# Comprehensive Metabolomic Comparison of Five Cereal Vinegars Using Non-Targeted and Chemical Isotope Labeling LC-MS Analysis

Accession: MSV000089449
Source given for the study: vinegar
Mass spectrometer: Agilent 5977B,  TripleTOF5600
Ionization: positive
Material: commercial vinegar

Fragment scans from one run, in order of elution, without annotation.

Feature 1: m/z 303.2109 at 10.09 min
56.0521 : 2, 69.0732 : 13, 70.0651 : 4, 70.0756 : 5, 84.0435 : 2, 86.0976 : 100, 87.1007 : 35, 98.0602 : 4, 132.1003 : 10, 133.1078 : 8, 137.0582 : 2, 143.1114 : 7, 143.1235 : 6, 144.0608 : 6, 144.1167 : 10, 144.1238 : 3, 161.0545 : 3, 171.1071 : 6, 172.1105 : 6, 172.1241 : 5, 181.0719 : 2, 189.1020 : 8, 189.1229 : 5, 190.1237 : 16, 190.1441 : 5, 199.1758 : 7, 201.1061 : 2, 252.1281 : 4, 275.1326 : 3, 303.2126 : 5

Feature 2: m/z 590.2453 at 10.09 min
70.0674 : 13, 116.0712 : 2, 120.0805 : 9, 136.0728 : 2, 213.1228 : 9, 214.1265 : 8, 215.1261 : 2, 217.1209 : 2, 227.1065 : 5, 231.0962 : 3, 245.1135 : 100, 392.1851 : 8, 443.1844 : 4, 572.2443 : 3, 590.2493 : 14

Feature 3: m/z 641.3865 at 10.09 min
69.0741 : 2, 86.0969 : 17, 132.0997 : 7, 143.1171 : 4, 171.1130 : 22, 189.1232 : 20, 257.1863 : 3, 274.2151 : 3, 284.1932 : 3, 301.1333 : 4, 302.2072 : 100, 340.1776 : 5, 340.2005 : 3, 641.3882 : 9

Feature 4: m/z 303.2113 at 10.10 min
55.0576 : 2, 56.0524 : 4, 56.9690 : 4, 57.0591 : 5, 69.0735 : 21, 70.0658 : 4, 70.0733 : 8, 74.0585 : 4, 86.0970 : 100, 87.1011 : 45, 98.0626 : 11, 132.0988 : 20, 133.1022 : 10, 143.1185 : 13, 144.0621 : 7, 144.1203 : 9, 169.1311 : 3, 170.0886 : 8, 171.0932 : 3, 171.1118 : 7, 172.1102 : 10, 172.1187 : 4, 178.0887 : 14, 188.0859 : 4, 189.1090 : 25, 190.1226 : 15, 190.1351 : 7, 199.1225 : 2, 201.1033 : 7, 202.1100 : 4, 206.0846 : 2, 213.9903 : 3, 247.1089 : 10, 266.1182 : 2, 285.1345 : 4

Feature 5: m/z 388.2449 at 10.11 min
55.0570 : 3, 56.0500 : 2, 72.0826 : 6, 73.0477 : 4, 84.0471 : 6, 84.0825 : 19, 120.0825 : 4, 129.0530 : 3, 130.0609 : 4, 130.0864 : 100, 174.1125 : 2, 185.1680 : 2, 229.1534 : 36, 231.1681 : 6, 241.0846 : 3, 248.9803 : 2, 250.9658 : 5, 257.1465 : 11, 259.0837 : 2, 266.9981 : 16, 281.0530 : 3, 355.0669 : 15, 370.1805 : 3, 371.1042 : 3

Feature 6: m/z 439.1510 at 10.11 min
70.0666 : 2, 157.1020 : 2, 205.0830 : 2, 213.1218 : 9, 214.1234 : 4, 219.0948 : 2, 229.0691 : 2, 259.0908 : 3, 261.0615 : 2, 261.0984 : 2, 275.0810 : 2, 275.1260 : 4, 290.0720 : 10, 291.0696 : 2, 292.0850 : 3, 301.1012 : 3, 302.1026 : 2, 303.1112 : 2, 307.1186 : 2, 320.0814 : 5, 321.1245 : 3, 330.0832 : 2, 331.1079 : 2, 337.0905 : 5, 347.1012 : 2, 348.0950 : 3, 348.1120 : 8, 349.1124 : 4, 349.1288 : 2, 377.1023 : 3, 377.1248 : 6, 377.1495 : 5, 381.0992 : 3, 395.1231 : 49, 421.1434 : 2, 439.1493 : 100

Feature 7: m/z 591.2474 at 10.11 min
70.0669 : 19, 84.0465 : 8, 120.0825 : 18, 130.0500 : 7, 147.0740 : 7, 181.0957 : 12, 207.1013 : 6, 209.0944 : 12, 213.1254 : 9, 214.1255 : 6, 217.1282 : 6, 226.1154 : 15, 227.1035 : 9, 228.1030 : 7, 231.0963 : 7, 244.1311 : 15, 245.1118 : 100, 246.1176 : 63, 248.1267 : 10, 257.1220 : 10, 266.1136 : 6, 279.1341 : 16, 292.1357 : 5, 309.1524 : 6, 337.1511 : 26, 341.1652 : 7, 354.1755 : 10, 416.2084 : 6, 421.1665 : 6, 444.1939 : 12, 455.2069 : 8, 465.2115 : 20, 470.2459 : 10, 473.2137 : 6, 473.2385 : 16, 583.2929 : 9

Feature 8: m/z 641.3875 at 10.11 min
69.0733 : 2, 86.0965 : 21, 132.1011 : 8, 143.1181 : 5, 171.1111 : 28, 189.1222 : 18, 244.1262 : 2, 257.1925 : 4, 301.2534 : 2, 302.2059 : 100, 623.2430 : 3, 623.3096 : 4, 641.3806 : 7

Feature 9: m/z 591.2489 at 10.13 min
70.0664 : 21, 84.0453 : 4, 116.0706 : 3, 120.0790 : 10, 147.0729 : 9, 181.1007 : 8, 201.1367 : 5, 213.0894 : 4, 213.1275 : 4, 214.1196 : 10, 226.1138 : 5, 228.1082 : 5, 231.0913 : 5, 232.0988 : 4, 244.1315 : 18, 245.1118 : 100, 246.1145 : 67, 248.1187 : 10, 279.1350 : 6, 307.1031 : 7, 309.1081 : 5, 310.1774 : 4, 337.1413 : 8, 337.1573 : 8, 354.1756 : 14, 393.1867 : 13, 437.2286 : 4, 438.2012 : 5, 448.1906 : 4, 463.2944 : 6, 465.2029 : 12, 473.2309 : 15, 548.2377 : 5, 562.2691 : 4, 573.1772 : 7, 589.3830 : 7

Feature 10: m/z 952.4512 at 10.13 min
209.0898 : 3, 226.1172 : 9, 243.1394 : 3, 244.1272 : 6, 262.1528 : 3, 326.1961 : 2, 337.1501 : 5, 341.1844 : 6, 354.1760 : 27, 355.1631 : 4, 372.1883 : 8, 373.1911 : 6, 390.1992 : 3, 453.2253 : 4, 470.2406 : 9, 501.2469 : 11, 562.2599 : 3, 580.2664 : 3, 580.3000 : 6, 581.2696 : 14, 597.2946 : 25, 597.3452 : 2, 598.2953 : 6, 612.2178 : 6, 613.2314 : 6, 691.3245 : 3, 692.3223 : 2, 709.3306 : 94, 744.3629 : 6, 744.4025 : 2, 934.3904 : 6, 952.4504 : 100

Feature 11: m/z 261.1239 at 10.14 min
65.0392 : 5, 70.0675 : 77, 77.0419 : 5, 79.0605 : 3, 91.0547 : 55, 96.0435 : 2, 98.0599 : 9, 103.0571 : 3, 107.0476 : 10, 112.0255 : 2, 115.0865 : 2, 118.0678 : 4, 119.0495 : 47, 125.0699 : 6, 133.9795 : 2, 136.0753 : 100, 137.0726 : 6, 153.0648 : 13, 154.0739 : 33, 172.0133 : 3, 174.0228 : 7, 188.0965 : 3, 188.1160 : 3, 202.0187 : 2, 220.0268 : 7, 233.1243 : 13, 243.1121 : 9, 261.1226 : 73

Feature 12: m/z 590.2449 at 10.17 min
70.0677 : 13, 120.0822 : 9, 148.0606 : 2, 199.1096 : 2, 213.1235 : 8, 214.1264 : 7, 215.1228 : 2, 227.1031 : 4, 231.0994 : 6, 245.1129 : 100, 264.1419 : 3, 392.1859 : 9, 443.1906 : 3, 590.2434 : 20

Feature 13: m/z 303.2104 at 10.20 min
69.0721 : 7, 70.0725 : 4, 73.0331 : 5, 75.0591 : 13, 76.0605 : 6, 86.0980 : 100, 87.1014 : 48, 91.0565 : 5, 98.0988 : 8, 130.0724 : 5, 132.1041 : 9, 133.1033 : 3, 133.1089 : 4, 143.1182 : 94, 144.0807 : 4, 144.1218 : 92, 155.0667 : 5, 155.0728 : 3, 156.0732 : 15, 160.0746 : 4, 170.0836 : 5, 171.0938 : 16, 172.1214 : 12, 182.0793 : 3, 188.0833 : 4, 188.0931 : 9, 189.1006 : 20, 201.1061 : 10, 211.0906 : 2, 229.1329 : 3, 245.0935 : 8, 246.1805 : 10, 257.0968 : 4, 257.1262 : 7, 257.1783 : 4, 257.1890 : 5

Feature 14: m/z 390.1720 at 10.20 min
70.0690 : 18, 86.0981 : 89, 91.0584 : 22, 130.0615 : 30, 149.0423 : 16, 173.1105 : 39, 173.1304 : 17, 185.0655 : 31, 194.0828 : 18, 210.0932 : 19, 211.0865 : 48, 228.1140 : 15, 229.1040 : 43, 231.1257 : 23, 231.1368 : 90, 239.0836 : 15, 240.0856 : 26, 246.1140 : 26, 246.1229 : 21, 246.1395 : 16, 247.1158 : 21, 255.1116 : 16, 256.1202 : 32, 257.0775 : 48, 259.1308 : 32, 267.0078 : 22, 268.0911 : 22, 268.9855 : 22, 269.0024 : 43, 283.1721 : 17, 293.1604 : 23, 354.1600 : 19, 357.0528 : 19, 357.0743 : 100, 372.1420 : 29, 390.1666 : 98

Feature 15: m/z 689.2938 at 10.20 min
70.0663 : 13, 173.0902 : 51, 217.1327 : 14, 220.0888 : 11, 226.0713 : 12, 241.0822 : 15, 244.1365 : 12, 245.1111 : 26, 256.1238 : 9, 256.1382 : 9, 258.1308 : 12, 259.0908 : 12, 284.1217 : 55, 284.1799 : 10, 316.1534 : 14, 317.1123 : 15, 317.1466 : 10, 324.0906 : 10, 326.1505 : 14, 363.1897 : 15, 370.1346 : 26, 412.1891 : 12, 413.1767 : 35, 430.1805 : 28, 430.2003 : 38, 431.1682 : 10, 431.1956 : 100, 450.2122 : 12, 459.1952 : 21, 459.2181 : 70, 460.1913 : 12, 460.2311 : 99, 507.1893 : 13, 543.2247 : 67, 645.2698 : 29, 671.2663 : 22

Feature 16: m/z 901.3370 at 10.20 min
145.0292 : 5, 177.0546 : 64, 178.0551 : 24, 195.0632 : 2, 244.1258 : 10, 245.1230 : 6, 265.0924 : 5, 273.0779 : 2, 309.0983 : 100, 310.1041 : 57, 405.1325 : 4, 406.1486 : 3, 423.1487 : 3, 424.1262 : 4, 433.2763 : 3, 441.1334 : 24, 442.1432 : 33, 465.2484 : 22, 471.2517 : 3, 556.1683 : 2, 562.2589 : 4, 573.1615 : 2, 573.1771 : 6, 573.2059 : 3, 574.1759 : 2, 574.1996 : 6, 582.2799 : 6, 599.2706 : 2, 600.2522 : 2, 600.2952 : 13, 703.9623 : 3, 901.3286 : 8

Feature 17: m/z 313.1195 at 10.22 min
81.0325 : 14, 91.0535 : 8, 108.0428 : 21, 115.0506 : 26, 117.0565 : 13, 128.0620 : 9, 130.0665 : 18, 132.0399 : 24, 132.0780 : 21, 140.0493 : 7, 142.0620 : 28, 145.0446 : 8, 154.0491 : 16, 154.0674 : 17, 156.0433 : 17, 158.0577 : 12, 158.0826 : 8, 160.0752 : 59, 166.0649 : 16, 169.0774 : 18, 172.0776 : 12, 173.0694 : 23, 181.0779 : 8, 183.0607 : 7, 184.0686 : 10, 192.0804 : 7, 199.0851 : 100, 201.1055 : 7, 210.0936 : 7, 212.0728 : 19, 232.0784 : 21, 245.0943 : 73, 257.1950 : 8, 267.1083 : 43, 295.1486 : 7, 313.1180 : 35

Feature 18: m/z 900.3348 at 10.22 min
145.0253 : 5, 177.0550 : 47, 195.0590 : 4, 229.0776 : 4, 244.1281 : 23, 309.0963 : 100, 385.1488 : 2, 391.2012 : 26, 405.1210 : 4, 439.7230 : 2, 441.1408 : 36, 464.2458 : 11, 550.1695 : 3, 573.1680 : 12, 599.2429 : 2, 599.2709 : 66, 599.3293 : 3, 619.2104 : 2, 705.2153 : 4, 882.3756 : 3, 900.3406 : 14

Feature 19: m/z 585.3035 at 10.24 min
70.0651 : 12, 101.0715 : 1, 115.0892 : 7, 116.0704 : 1, 120.0778 : 3, 138.0893 : 1, 197.1242 : 2, 198.1210 : 13, 213.1276 : 4, 217.1302 : 7, 226.1165 : 34, 227.0999 : 2, 227.1118 : 3, 244.1275 : 5, 245.1238 : 3, 245.1338 : 1, 300.1900 : 1, 306.1561 : 2, 310.1198 : 2, 324.1579 : 10, 327.1106 : 1, 341.1814 : 35, 342.1775 : 1, 356.1492 : 3, 356.2078 : 2, 407.0591 : 2, 453.2145 : 6, 461.1853 : 1, 470.2331 : 7, 470.2543 : 3, 488.2497 : 7, 541.2364 : 2, 567.1484 : 4, 567.2609 : 6, 571.4079 : 1, 585.2978 : 100

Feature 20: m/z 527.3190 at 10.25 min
70.0670 : 13, 72.0826 : 9, 127.0862 : 2, 169.0973 : 9, 169.1351 : 4, 186.1230 : 8, 197.0940 : 9, 214.1185 : 43, 215.1382 : 100, 268.1630 : 4, 311.1681 : 3, 313.1866 : 22, 314.2044 : 10, 410.2473 : 2, 510.2917 : 3, 527.3140 : 18

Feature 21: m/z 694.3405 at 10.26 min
70.0674 : 5, 116.0685 : 4, 181.0994 : 5, 199.1049 : 14, 199.1201 : 4, 213.1263 : 5, 226.1150 : 12, 227.1025 : 30, 229.1516 : 23, 241.0835 : 6, 244.1295 : 37, 245.1073 : 6, 258.1000 : 7, 322.1796 : 5, 326.2094 : 12, 337.1385 : 4, 337.1541 : 16, 355.1550 : 100, 359.1008 : 5, 369.1295 : 11, 438.2003 : 4, 452.2071 : 4, 453.1933 : 11, 465.2311 : 4, 466.1862 : 22, 468.2292 : 7, 470.2168 : 77, 551.2753 : 6, 579.2654 : 47, 579.3074 : 5, 604.1586 : 4, 604.2015 : 13, 648.1775 : 5, 648.2281 : 4, 676.3217 : 12, 694.3361 : 38

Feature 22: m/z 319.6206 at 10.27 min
56.9672 : 16, 70.0682 : 100, 84.0469 : 46, 91.0550 : 26, 121.9906 : 36, 124.0044 : 18, 136.0044 : 25, 138.0228 : 20, 140.0045 : 40, 140.9992 : 15, 147.9750 : 22, 157.0481 : 16, 198.0189 : 21, 207.0634 : 16, 209.0869 : 19, 219.0450 : 51, 220.0451 : 15, 223.0757 : 31, 232.0853 : 74, 237.0529 : 20, 239.0648 : 16, 241.0921 : 65, 244.0762 : 24, 245.0833 : 17, 246.0516 : 16, 247.0383 : 16, 255.0881 : 32, 264.0690 : 14, 265.0629 : 35, 269.0668 : 14, 272.0748 : 17, 274.0384 : 16, 283.0762 : 27, 287.0587 : 14, 297.1055 : 70, 301.0761 : 16

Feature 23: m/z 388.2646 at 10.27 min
55.0560 : 9, 72.0830 : 100, 73.0494 : 20, 73.0857 : 32, 84.0457 : 18, 86.0999 : 20, 111.0426 : 12, 129.0578 : 13, 129.1044 : 43, 130.0981 : 12, 130.1106 : 17, 132.1003 : 17, 143.1169 : 17, 147.0712 : 13, 157.0975 : 38, 158.1065 : 10, 211.1476 : 14, 214.1104 : 9, 217.1451 : 14, 232.1683 : 11, 241.0787 : 12, 248.9982 : 10, 250.9587 : 17, 250.9703 : 23, 256.1592 : 9, 256.1731 : 14, 257.1679 : 16, 265.0233 : 24, 267.0035 : 99, 281.0436 : 14, 281.0593 : 21, 342.2625 : 14, 355.0679 : 70, 355.0897 : 15, 370.2458 : 10, 371.0997 : 19

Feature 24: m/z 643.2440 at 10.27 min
70.0663 : 3, 187.1070 : 2, 227.1206 : 5, 242.0932 : 2, 244.1327 : 3, 258.0842 : 2, 268.0930 : 5, 270.0900 : 3, 284.1583 : 2, 288.0983 : 9, 297.0526 : 2, 299.1407 : 2, 306.1104 : 2, 307.1026 : 9, 334.0875 : 2, 361.1077 : 7, 372.1164 : 2, 389.1382 : 3, 389.1663 : 26, 390.1280 : 3, 390.1458 : 2, 391.1935 : 3, 415.1465 : 10, 415.1691 : 9, 417.1423 : 5, 417.1732 : 8, 418.1361 : 13, 429.2801 : 4, 435.1614 : 34, 512.2280 : 2, 605.2167 : 10, 623.2449 : 30, 625.2219 : 7, 625.2505 : 4, 626.2283 : 4, 643.2432 : 100

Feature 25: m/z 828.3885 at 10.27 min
70.0662 : 4, 115.0866 : 3, 120.0821 : 2, 147.0762 : 7, 198.1209 : 3, 226.1183 : 30, 227.1016 : 3, 244.1281 : 93, 262.1550 : 2, 354.1818 : 2, 355.1614 : 2, 372.1913 : 3, 373.1857 : 2, 452.2158 : 13, 457.1967 : 3, 469.2390 : 82, 474.2336 : 12, 585.2621 : 30, 599.2799 : 3, 616.2826 : 4, 616.3123 : 7, 766.3674 : 2, 792.3853 : 3, 810.3364 : 2, 810.3926 : 7, 825.7210 : 3, 828.3851 : 100

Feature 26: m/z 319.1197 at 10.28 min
56.9680 : 13, 70.0675 : 85, 84.0463 : 65, 91.0560 : 21, 121.9906 : 41, 124.0056 : 17, 136.0077 : 31, 138.0235 : 12, 140.0019 : 56, 147.0629 : 19, 151.9998 : 15, 163.0170 : 13, 169.0000 : 14, 171.0163 : 15, 173.0728 : 13, 198.0271 : 13, 217.1302 : 12, 219.0437 : 37, 223.0775 : 34, 228.0685 : 21, 232.0880 : 75, 237.0511 : 22, 238.1038 : 13, 241.0916 : 100, 245.0224 : 13, 246.0577 : 20, 246.0946 : 13, 247.0359 : 18, 255.0872 : 44, 258.0775 : 20, 262.1016 : 19, 265.0615 : 20, 272.0703 : 23, 283.0759 : 43, 297.1136 : 41, 319.1199 : 28

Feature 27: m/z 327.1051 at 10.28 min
70.0669 : 100, 84.0460 : 71, 98.9837 : 28, 102.0548 : 31, 103.0566 : 17, 120.0780 : 23, 122.0598 : 14, 123.9816 : 20, 130.0475 : 18, 137.9620 : 42, 139.9763 : 29, 141.9972 : 14, 152.0596 : 30, 153.0674 : 20, 160.0737 : 33, 173.0696 : 16, 178.9815 : 21, 181.0947 : 19, 191.0192 : 13, 195.0216 : 16, 207.0819 : 22, 215.0250 : 15, 225.0323 : 16, 227.1082 : 16, 235.0161 : 49, 237.0342 : 32, 247.0202 : 22, 249.0562 : 13, 251.0439 : 21, 252.0445 : 23, 253.0247 : 22, 263.0202 : 15, 265.0225 : 59, 271.0488 : 15, 281.0107 : 22, 320.0681 : 25

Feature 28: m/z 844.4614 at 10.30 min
147.0725 : 7, 198.1230 : 8, 217.1396 : 6, 226.1149 : 16, 227.1031 : 7, 227.1125 : 8, 244.1280 : 55, 245.1133 : 25, 245.1327 : 16, 246.1202 : 23, 327.1667 : 9, 355.1538 : 11, 355.1732 : 8, 356.1581 : 9, 356.1775 : 7, 385.1492 : 4, 391.1854 : 11, 391.2013 : 15, 392.2069 : 31, 393.1862 : 5, 425.2067 : 7, 452.2073 : 6, 489.2202 : 9, 489.2441 : 7, 490.2329 : 12, 490.2436 : 9, 555.2403 : 5, 599.2742 : 57, 600.2456 : 12, 600.2864 : 100, 622.2573 : 5, 729.3990 : 4, 782.3134 : 4, 809.3387 : 6, 826.3580 : 8, 827.3786 : 5

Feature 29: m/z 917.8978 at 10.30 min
147.0814 : 4, 148.0861 : 8, 217.1402 : 2, 244.1286 : 58, 245.1345 : 24, 385.1569 : 93, 386.1616 : 12, 391.2001 : 20, 392.1966 : 6, 411.1455 : 13, 567.2024 : 7, 593.2316 : 11, 599.2715 : 100, 599.2953 : 27, 600.2762 : 40, 600.2982 : 27, 618.7692 : 31, 621.2650 : 15, 637.2441 : 35, 638.2201 : 18

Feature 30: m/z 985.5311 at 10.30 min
217.1335 : 2, 226.1216 : 2, 227.1019 : 3, 244.1277 : 36, 245.1333 : 4, 387.2581 : 2, 391.1984 : 29, 392.1960 : 3, 581.2708 : 2, 599.2843 : 100, 600.2824 : 8, 601.2853 : 7, 621.2662 : 5, 741.3171 : 4, 985.5269 : 17

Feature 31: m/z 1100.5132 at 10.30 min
147.0793 : 2, 244.1299 : 18, 391.1990 : 21, 599.2806 : 100, 621.2565 : 3, 622.2451 : 2

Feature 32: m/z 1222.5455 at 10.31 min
244.1294 : 4, 391.1799 : 2, 493.2099 : 2, 599.2753 : 2, 599.2971 : 4, 600.2905 : 7, 605.2327 : 4, 621.2639 : 46, 622.2080 : 2, 622.2679 : 78, 623.2688 : 87, 624.2482 : 21, 624.2842 : 24, 915.3696 : 3, 1222.5300 : 100

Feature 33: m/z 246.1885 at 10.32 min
55.0579 : 25, 56.0618 : 16, 57.0601 : 6, 72.0827 : 100, 72.9406 : 3, 73.0865 : 40, 77.0374 : 2, 90.9474 : 2, 121.0599 : 3, 145.0907 : 3, 146.1183 : 29, 147.1199 : 37, 156.0779 : 4, 157.0836 : 5, 168.0886 : 2, 172.1491 : 2, 172.1620 : 2

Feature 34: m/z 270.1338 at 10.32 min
70.0670 : 5, 73.0303 : 3, 82.0715 : 3, 103.0558 : 4, 120.0798 : 30, 138.0549 : 74, 150.0533 : 4, 151.0166 : 14, 164.0540 : 5, 167.0136 : 7, 168.0721 : 4, 176.9924 : 3, 178.0426 : 4, 196.0584 : 16, 196.0984 : 4, 226.1054 : 6, 234.0436 : 9, 237.0623 : 9, 252.1212 : 100, 270.1311 : 7

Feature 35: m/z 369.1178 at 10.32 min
69.0345 : 4, 70.0684 : 10, 82.0424 : 5, 84.0458 : 5, 86.0981 : 4, 115.0493 : 9, 119.0528 : 3, 120.0852 : 13, 124.0438 : 3, 124.0564 : 3, 127.0405 : 11, 127.0478 : 4, 128.0515 : 12, 135.0393 : 6, 147.0487 : 6, 147.0829 : 6, 155.1124 : 7, 175.0629 : 5, 183.1507 : 4, 189.0581 : 5, 190.0792 : 7, 193.0807 : 10, 195.1115 : 6, 207.0626 : 4, 208.0731 : 8, 221.0831 : 8, 243.0662 : 4, 247.0538 : 15, 251.0899 : 47, 252.0935 : 6, 277.0960 : 4, 279.0859 : 100, 305.1096 : 24, 325.0991 : 5, 346.1575 : 5, 351.1815 : 7

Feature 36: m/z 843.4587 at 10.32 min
70.0663 : 2, 120.0811 : 2, 147.0741 : 3, 211.1387 : 2, 217.1363 : 2, 226.1230 : 7, 227.1025 : 4, 229.1531 : 4, 244.1285 : 37, 245.1119 : 20, 338.1283 : 3, 342.2389 : 7, 355.1622 : 13, 374.1710 : 3, 391.1975 : 31, 452.2034 : 2, 453.2222 : 4, 470.2261 : 3, 489.2373 : 15, 502.2368 : 4, 571.2908 : 3, 581.2676 : 4, 582.2565 : 3, 599.2830 : 100, 618.2725 : 3, 618.2927 : 2, 696.3432 : 4, 826.3919 : 3

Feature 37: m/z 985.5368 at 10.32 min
147.0735 : 4, 227.1086 : 4, 229.1523 : 3, 244.1276 : 46, 245.1221 : 11, 245.1384 : 4, 355.1690 : 9, 356.1492 : 4, 370.1255 : 3, 373.1672 : 3, 374.1807 : 5, 386.2498 : 5, 387.1559 : 3, 391.1851 : 9, 391.2032 : 23, 392.1829 : 5, 392.2180 : 3, 393.2037 : 7, 420.2113 : 4, 445.1232 : 4, 469.2470 : 9, 470.2312 : 6, 484.1644 : 5, 501.2148 : 7, 516.2068 : 11, 525.2302 : 5, 581.2610 : 6, 599.2796 : 100, 600.2712 : 29, 601.2562 : 5, 601.2996 : 24, 621.2521 : 16, 741.3269 : 6, 742.2778 : 10, 742.2960 : 13, 742.3282 : 4

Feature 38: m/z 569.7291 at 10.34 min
70.0675 : 11, 120.0797 : 8, 124.0110 : 8, 130.0525 : 8, 147.0753 : 6, 181.0934 : 5, 188.0506 : 8, 212.1111 : 3, 213.1195 : 3, 217.1330 : 3, 236.0668 : 4, 238.0825 : 37, 244.1323 : 24, 263.1431 : 62, 283.0738 : 6, 301.0951 : 2, 314.1157 : 5, 319.1317 : 7, 367.1490 : 4, 368.1280 : 5, 384.1157 : 5, 384.1281 : 5, 385.1245 : 4, 385.1567 : 100, 391.1732 : 6, 425.2105 : 3, 429.1374 : 4, 457.1473 : 6, 496.1976 : 4, 502.2359 : 8, 509.1734 : 4, 512.1719 : 6, 540.1713 : 48, 540.2009 : 18, 561.2092 : 9, 569.7274 : 83

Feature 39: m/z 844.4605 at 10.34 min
120.0781 : 4, 147.0763 : 3, 226.1226 : 15, 227.1036 : 5, 229.1575 : 9, 244.1320 : 43, 245.1187 : 21, 245.1308 : 10, 246.1235 : 12, 263.1281 : 3, 263.1477 : 4, 328.1802 : 3, 342.2427 : 9, 343.2497 : 10, 355.1679 : 5, 356.1642 : 13, 373.1822 : 3, 391.1970 : 22, 392.1779 : 2, 392.1962 : 15, 407.2277 : 2, 408.2350 : 3, 453.2281 : 3, 459.2336 : 7, 465.2119 : 3, 471.2384 : 4, 489.2449 : 18, 490.2263 : 6, 490.2496 : 5, 502.2177 : 9, 566.2906 : 3, 571.2838 : 9, 572.2849 : 9, 583.2637 : 3, 599.2861 : 49, 600.2806 : 100

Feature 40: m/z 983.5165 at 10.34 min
215.1412 : 2, 244.1283 : 25, 263.1423 : 5, 391.1949 : 21, 482.2233 : 3, 502.2233 : 4, 546.3446 : 3, 547.3132 : 2, 553.2954 : 2, 557.1362 : 2, 599.2764 : 100, 600.2952 : 7, 610.2763 : 3, 621.2584 : 4, 622.2601 : 4, 965.3351 : 6, 983.5140 : 8
